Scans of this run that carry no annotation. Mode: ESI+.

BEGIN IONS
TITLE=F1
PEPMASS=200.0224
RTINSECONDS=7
98.9695 100
116.9786 44
134.9880 23
158.0019 21
139.9930 16
195.0053 15
177.0323 14
195.0411 14
56.9635 10
71.9485 9
176.0119 9
152.9980 8
176.9965 6
159.0220 4
54.9834 4
158.9859 3
END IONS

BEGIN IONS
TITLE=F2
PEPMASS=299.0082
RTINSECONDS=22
261.1309 100
135.0022 51
299.0080 15
217.1030 8
217.0802 7
217.0067 3
END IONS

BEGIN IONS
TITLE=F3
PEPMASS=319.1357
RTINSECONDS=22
305.1567 100
319.1358 93
287.1287 4
215.0901 3
171.0594 2
304.1832 2
259.1129 2
261.1278 2
END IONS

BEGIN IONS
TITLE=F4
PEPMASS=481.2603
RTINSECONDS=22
481.2602 100
319.1360 42
319.1721 28
305.1565 17
215.0855 5
262.9816 2
421.0356 2
301.1132 2
259.1170 2
318.9984 1
463.2271 1
187.0621 1
END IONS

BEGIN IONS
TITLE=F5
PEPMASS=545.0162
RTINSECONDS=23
481.2594 100
299.0086 37
135.0020 19
545.0137 18
463.0196 13
319.1356 11
268.9984 9
319.1690 8
481.2090 8
381.0874 8
217.0804 5
305.1589 5
186.9975 5
299.0859 4
419.1871 3
351.0019 2
215.0885 2
246.9220 2
END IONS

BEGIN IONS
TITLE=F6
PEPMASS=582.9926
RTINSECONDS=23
481.2583 100
299.0075 86
268.9968 74
545.0182 65
582.9891 46
186.9939 44
433.0045 32
217.0860 32
463.0125 31
418.9910 31
381.0882 27
500.9883 23
135.0016 22
545.2372 17
481.1790 16
254.9828 16
545.4172 14
492.9253 12
END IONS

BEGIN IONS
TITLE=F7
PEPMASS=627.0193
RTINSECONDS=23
344.9842 100
508.9906 60
262.9810 48
590.9991 42
299.0076 29
463.0129 29
627.0173 21
591.3700 17
545.0145 17
426.9883 16
268.9978 11
135.0017 11
591.3284 9
545.1432 7
426.9612 7
381.0763 6
582.9858 6
433.0025 6
END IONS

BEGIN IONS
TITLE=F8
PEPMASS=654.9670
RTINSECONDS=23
344.9860 100
299.0112 87
463.0093 77
627.0209 76
268.9988 71
590.9978 63
508.9885 60
262.9776 46
627.3382 42
654.9645 39
545.0078 35
627.2419 35
627.0953 35
490.9791 33
490.9595 27
591.3681 26
408.9616 26
426.9914 25
END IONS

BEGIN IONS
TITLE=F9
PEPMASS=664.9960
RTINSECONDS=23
664.9914 100
627.2567 64
515.0083 52
186.9937 47
500.9913 45
490.9548 45
655.3643 41
268.9988 41
509.0055 36
344.9826 35
604.9642 35
590.9952 32
655.4194 31
351.0059 30
299.0047 30
508.9917 27
418.9839 23
345.0056 22
END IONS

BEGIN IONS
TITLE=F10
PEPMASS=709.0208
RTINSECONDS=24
709.0187 100
545.0199 90
299.0052 48
268.9966 47
665.4373 45
433.0003 42
664.9871 40
500.9797 37
665.4047 35
186.9956 31
463.0092 26
344.9849 25
284.9695 25
590.9988 22
254.9846 17
515.0154 17
442.9139 15
514.9869 12
END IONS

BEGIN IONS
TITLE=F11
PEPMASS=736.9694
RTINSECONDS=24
709.0200 100
709.4438 80
545.0204 61
299.0081 53
665.4117 38
627.3781 37
432.9942 36
709.4584 30
268.9971 29
463.0116 28
616.9277 24
299.0866 23
709.3892 20
515.0094 19
665.2606 17
408.9602 17
627.2650 16
186.9967 16
END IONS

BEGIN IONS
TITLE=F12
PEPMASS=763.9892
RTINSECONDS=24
737.4995 100
433.0052 53
545.0345 47
268.9977 41
709.4299 41
484.9269 28
676.9421 26
244.9479 26
709.4769 20
588.9556 18
490.9595 11
515.0181 11
463.0232 11
299.0082 9
736.9611 7
737.0186 7
579.5401 6
186.9940 5
END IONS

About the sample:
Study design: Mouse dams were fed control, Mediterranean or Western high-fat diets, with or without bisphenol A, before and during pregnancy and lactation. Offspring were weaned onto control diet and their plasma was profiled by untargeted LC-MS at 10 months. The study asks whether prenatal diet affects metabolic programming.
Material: lipid standards
Run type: standard
Study: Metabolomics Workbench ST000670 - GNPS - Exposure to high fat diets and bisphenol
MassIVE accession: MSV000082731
